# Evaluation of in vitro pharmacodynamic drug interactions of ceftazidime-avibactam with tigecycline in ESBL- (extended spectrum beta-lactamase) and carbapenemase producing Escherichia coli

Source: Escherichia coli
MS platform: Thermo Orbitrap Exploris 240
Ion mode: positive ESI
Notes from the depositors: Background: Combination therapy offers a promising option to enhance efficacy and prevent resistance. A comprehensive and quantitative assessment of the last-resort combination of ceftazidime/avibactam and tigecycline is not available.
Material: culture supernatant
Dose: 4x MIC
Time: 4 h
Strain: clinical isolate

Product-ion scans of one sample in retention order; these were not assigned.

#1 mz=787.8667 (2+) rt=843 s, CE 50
154.264 | 7 / 171.075 | 8 / 228.417 | 100 / 306.648 | 7 / 427.673 | 9 / 587.019 | 8 / 787.873 | 31 / 839.555 | 9 / 924.990 | 9 / 1081.793 | 9
1335.545 | 9

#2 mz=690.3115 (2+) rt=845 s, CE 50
143.082 | 24 / 171.076 | 27 / 174.030 | 19 / 183.639 | 18 / 187.108 | 71 / 228.410 | 100 / 454.228 | 39 / 628.270 | 30

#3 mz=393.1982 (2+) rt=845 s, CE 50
84.081 | 100 / 86.060 | 57 / 99.401 | 16 / 130.086 | 32 / 187.817 | 15 / 195.077 | 23 / 223.267 | 20 / 228.367 | 17 / 228.424 | 70 / 568.241 | 24
611.297 | 17

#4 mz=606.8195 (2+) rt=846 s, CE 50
129.102 | 38 / 143.082 | 66 / 147.114 | 41 / 154.076 | 28 / 171.076 | 72 / 226.296 | 28 / 228.411 | 100 / 228.436 | 30 / 244.870 | 29 / 797.423 | 79

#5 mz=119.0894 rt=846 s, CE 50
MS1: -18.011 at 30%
56.058 | 25 / 72.080 | 21 / 73.084 | 100 / 74.060 | 24

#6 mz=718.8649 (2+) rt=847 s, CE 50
171.076 | 13 / 187.108 | 12 / 228.404 | 100 / 228.437 | 56 / 268.925 | 9 / 316.447 | 7 / 357.177 | 10 / 380.423 | 7 / 526.784 | 9 / 625.293 | 10
687.429 | 9 / 718.866 | 66 / 922.107 | 9

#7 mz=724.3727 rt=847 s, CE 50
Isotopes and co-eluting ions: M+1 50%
86.060 | 17 / 101.927 | 11 / 112.087 | 26 / 127.087 | 19 / 169.109 | 23 / 197.102 | 18 / 244.130 | 14 / 511.249 | 24 / 707.351 | 22 / 724.371 | 100

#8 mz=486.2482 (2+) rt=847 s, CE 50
113.246 | 13 / 129.102 | 43 / 141.282 | 13 / 145.062 | 22 / 145.840 | 16 / 173.056 | 22 / 176.706 | 15 / 228.408 | 100 / 228.439 | 28 / 331.211 | 23
364.707 | 15 / 446.236 | 17

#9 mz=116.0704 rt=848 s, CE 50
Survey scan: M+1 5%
70.065 | 100 / 116.070 | 23

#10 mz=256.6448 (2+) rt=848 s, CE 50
56.049 | 6 / 62.243 | 4 / 64.396 | 4 / 66.143 | 4 / 70.065 | 12 / 73.362 | 4 / 83.060 | 11 / 84.081 | 100 / 86.097 | 12 / 98.060 | 27
98.096 | 34 / 110.071 | 91 / 112.076 | 11 / 126.056 | 6 / 127.087 | 6 / 129.102 | 13 / 130.086 | 11 / 139.087 | 10 / 147.112 | 6 / 156.078 | 5
178.134 | 11 / 211.144 | 11 / 223.147 | 9 / 228.396 | 11 / 228.428 | 37 / 251.151 | 6 / 262.141 | 9 / 433.896 | 4

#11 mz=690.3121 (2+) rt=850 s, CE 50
149.185 | 12 / 228.418 | 100 / 305.864 | 11 / 387.202 | 12 / 1187.136 | 11 / 1229.173 | 12

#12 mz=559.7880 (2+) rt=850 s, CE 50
120.081 | 54 / 151.048 | 34 / 228.428 | 100 / 338.168 | 30 / 339.780 | 30 / 551.275 | 34 / 559.787 | 59 / 645.076 | 32 / 766.900 | 33 / 915.079 | 36

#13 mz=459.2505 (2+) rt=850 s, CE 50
103.815 | 8 / 121.747 | 7 / 129.103 | 32 / 132.909 | 8 / 228.411 | 100 / 497.061 | 8 / 761.245 | 9

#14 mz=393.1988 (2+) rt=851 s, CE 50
84.081 | 100 / 86.060 | 44 / 107.018 | 13 / 124.514 | 16 / 129.102 | 32 / 130.086 | 20 / 153.066 | 20 / 154.443 | 14 / 176.440 | 15 / 187.279 | 15
195.077 | 21 / 228.431 | 28 / 474.813 | 16 / 493.831 | 15 / 611.278 | 14

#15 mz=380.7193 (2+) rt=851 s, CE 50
81.500 | 16 / 84.081 | 100 / 94.488 | 20 / 97.616 | 17 / 108.865 | 17 / 112.840 | 18 / 121.249 | 16 / 129.103 | 20 / 228.385 | 15 / 228.426 | 72
231.605 | 16 / 320.964 | 16 / 668.551 | 18

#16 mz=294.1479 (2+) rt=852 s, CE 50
70.452 | 7 / 74.060 | 10 / 84.081 | 100 / 95.520 | 7 / 120.629 | 6 / 129.092 | 7 / 129.102 | 34 / 147.985 | 8 / 223.129 | 7 / 228.407 | 30
228.438 | 13 / 230.152 | 8 / 252.525 | 7 / 294.149 | 9 / 320.489 | 7 / 374.762 | 7

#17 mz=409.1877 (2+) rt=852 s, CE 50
86.060 | 31 / 86.855 | 16 / 129.104 | 23 / 159.547 | 15 / 159.906 | 14 / 188.043 | 15 / 204.623 | 15 / 228.423 | 100 / 251.105 | 16 / 255.537 | 16
415.203 | 16 / 615.419 | 14 / 758.210 | 16

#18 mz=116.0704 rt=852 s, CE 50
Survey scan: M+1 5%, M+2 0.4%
70.065 | 100 / 116.071 | 22

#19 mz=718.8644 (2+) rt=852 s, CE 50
171.077 | 17 / 186.379 | 4 / 187.108 | 22 / 208.107 | 4 / 228.399 | 9 / 228.430 | 19 / 244.129 | 4 / 278.885 | 4 / 300.117 | 6 / 357.176 | 9
484.257 | 5 / 625.303 | 17 / 626.326 | 7 / 633.814 | 9 / 683.342 | 12 / 683.847 | 12 / 718.865 | 100 / 893.433 | 6 / 978.177 | 4 / 1027.785 | 4
1035.536 | 9 / 1063.520 | 10 / 1249.614 | 6

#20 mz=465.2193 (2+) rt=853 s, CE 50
143.081 | 71 / 146.336 | 31 / 171.077 | 100 / 228.405 | 60 / 285.830 | 41 / 388.217 | 37

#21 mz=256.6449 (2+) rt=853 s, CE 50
58.364 | 7 / 59.689 | 6 / 70.065 | 17 / 72.081 | 9 / 83.061 | 7 / 84.081 | 69 / 86.097 | 8 / 98.060 | 30 / 98.096 | 60 / 110.071 | 54
112.075 | 9 / 126.054 | 6 / 127.087 | 8 / 129.102 | 8 / 139.086 | 9 / 165.267 | 7 / 183.965 | 6 / 207.732 | 6 / 211.143 | 16 / 223.144 | 6
228.171 | 7 / 228.417 | 100 / 297.431 | 6 / 392.603 | 7

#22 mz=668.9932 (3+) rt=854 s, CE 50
187.110 | 9 / 228.397 | 41 / 228.429 | 100 / 339.427 | 9 / 647.659 | 39 / 647.997 | 25 / 719.372 | 14

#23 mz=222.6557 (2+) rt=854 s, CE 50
60.056 | 21 / 62.452 | 6 / 70.065 | 100 / 71.069 | 5 / 82.065 | 9 / 86.097 | 12 / 109.662 | 6 / 123.695 | 6 / 137.509 | 5 / 175.119 | 8
214.144 | 6 / 228.421 | 16 / 288.203 | 11 / 311.282 | 6 / 367.289 | 5

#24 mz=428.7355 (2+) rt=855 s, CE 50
111.434 | 19 / 125.498 | 18 / 129.102 | 82 / 161.111 | 19 / 228.398 | 32 / 228.428 | 100 / 331.210 | 50 / 364.707 | 40 / 631.357 | 45

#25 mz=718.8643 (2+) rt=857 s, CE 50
155.081 | 4 / 163.309 | 3 / 171.077 | 14 / 187.108 | 20 / 207.618 | 3 / 219.191 | 4 / 228.398 | 6 / 228.429 | 17 / 244.129 | 5 / 284.301 | 4
300.120 | 4 / 350.524 | 4 / 357.179 | 6 / 394.500 | 3 / 439.195 | 3 / 478.155 | 4 / 625.302 | 15 / 625.804 | 4 / 683.341 | 7 / 718.864 | 100
811.402 | 4 / 837.766 | 4 / 893.418 | 6 / 1011.333 | 3 / 1035.540 | 6 / 1036.534 | 4 / 1063.518 | 6 / 1104.030 | 4 / 1249.591 | 6

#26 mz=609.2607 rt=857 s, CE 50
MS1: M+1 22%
70.065 | 18 / 77.875 | 12 / 84.081 | 25 / 112.550 | 11 / 228.417 | 100

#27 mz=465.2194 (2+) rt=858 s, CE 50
133.894 | 11 / 143.081 | 19 / 171.076 | 14 / 228.396 | 33 / 228.428 | 100 / 350.003 | 11 / 536.226 | 11 / 580.129 | 13

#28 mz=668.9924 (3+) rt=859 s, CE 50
171.076 | 11 / 187.108 | 23 / 228.417 | 98 / 300.452 | 9 / 309.414 | 11 / 357.178 | 12 / 602.309 | 19 / 623.986 | 16 / 645.669 | 12 / 647.663 | 86
647.993 | 100 / 648.336 | 15 / 668.995 | 20 / 869.922 | 18 / 1425.251 | 10

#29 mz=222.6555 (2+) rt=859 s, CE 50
60.056 | 26 / 69.310 | 8 / 70.065 | 100 / 73.150 | 7 / 82.065 | 11 / 86.096 | 9 / 90.576 | 7 / 93.735 | 8 / 102.867 | 7 / 110.073 | 8
112.088 | 9 / 114.997 | 8 / 160.837 | 7 / 168.249 | 9 / 175.119 | 18 / 228.417 | 43 / 245.304 | 7 / 288.204 | 9 / 335.780 | 9

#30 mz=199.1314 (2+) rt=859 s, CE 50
56.049 | 5 / 63.415 | 4 / 70.025 | 4 / 70.028 | 20 / 70.065 | 5 / 72.081 | 5 / 72.324 | 4 / 75.916 | 4 / 84.044 | 11 / 84.081 | 100
86.096 | 17 / 91.705 | 4 / 95.061 | 4 / 98.098 | 4 / 110.071 | 45 / 116.034 | 19 / 156.076 | 39 / 163.492 | 4 / 228.417 | 33 / 269.160 | 6
356.472 | 4
